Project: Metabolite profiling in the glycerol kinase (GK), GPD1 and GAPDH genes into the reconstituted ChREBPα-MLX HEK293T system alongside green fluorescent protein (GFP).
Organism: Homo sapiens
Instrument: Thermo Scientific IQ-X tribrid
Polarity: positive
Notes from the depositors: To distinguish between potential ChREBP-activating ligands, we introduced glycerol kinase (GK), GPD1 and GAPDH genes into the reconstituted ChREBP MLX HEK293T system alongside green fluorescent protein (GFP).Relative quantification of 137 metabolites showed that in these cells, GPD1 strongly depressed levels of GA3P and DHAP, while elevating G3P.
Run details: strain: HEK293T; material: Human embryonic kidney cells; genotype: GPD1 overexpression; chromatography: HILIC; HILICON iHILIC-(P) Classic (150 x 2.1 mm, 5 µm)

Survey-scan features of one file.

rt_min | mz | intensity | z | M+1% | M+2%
13.35 | 252.164 | 3.5e5 | 2 | 24 | -
13.38 | 147.077 | 9.9e4 | - | - | -
13.57 | 114.068 | 3.7e4 | - | - | -
13.76 | 146.165 | 1.5e5 | - | - | -
13.84 | 136.062 | 3.3e5 | - | - | -
13.84 | 162.113 | 6.5e4 | - | - | -
13.86 | 163.133 | 5.1e4 | - | - | -
13.86 | 149.024 | 4.5e4 | - | - | -
13.97 | 188.176 | 1.3e5 | 1 | 10 | -
13.97 | 104.082 | 7.2e4 | - | - | -
14.05 | 144.102 | 4.1e4 | - | - | -
14.27 | 114.068 | 3.9e4 | - | - | -
14.32 | 162.113 | 1.0e5 | - | - | -
14.32 | 258.110 | 3.8e4 | - | - | -
14.46 | 176.876 | 6.8e4 | - | - | -
14.59 | 94.930 | 6.4e4 | - | - | -
14.59 | 152.022 | 4.5e4 | - | - | -
14.65 | 160.902 | 1.5e5 | - | - | -
14.65 | 355.155 | 4.5e4 | - | - | -
14.67 | 200.894 | 4.1e4 | - | - | -
14.67 | 266.866 | 3.7e4 | - | - | -
14.78 | 140.972 | 5.7e4 | - | - | -
14.83 | 234.077 | 1.2e5 | - | - | -
14.83 | 168.937 | 9.9e4 | - | - | -
14.83 | 250.082 | 8.2e4 | - | - | -
14.83 | 128.943 | 4.2e4 | - | - | -
14.86 | 128.948 | 2.0e5 | - | - | -
14.86 | 292.877 | 6.7e4 | - | - | -
14.86 | 226.905 | 6.6e4 | - | - | -
14.86 | 332.870 | 5.7e4 | - | - | -
14.86 | 212.033 | 5.4e4 | - | - | -
14.89 | 168.953 | 1.0e5 | - | - | -
14.89 | 311.220 | 6.2e4 | - | - | -
14.91 | 354.896 | 3.8e5 | - | - | -
14.91 | 420.868 | 2.0e5 | - | - | -
14.91 | 990.759 | 1.5e5 | 1 | 13 | -
14.91 | 932.705 | 1.2e5 | - | - | -
14.91 | 864.786 | 7.7e4 | - | - | -
14.91 | 866.732 | 6.4e4 | - | - | -
14.91 | 422.886 | 6.1e4 | - | - | -
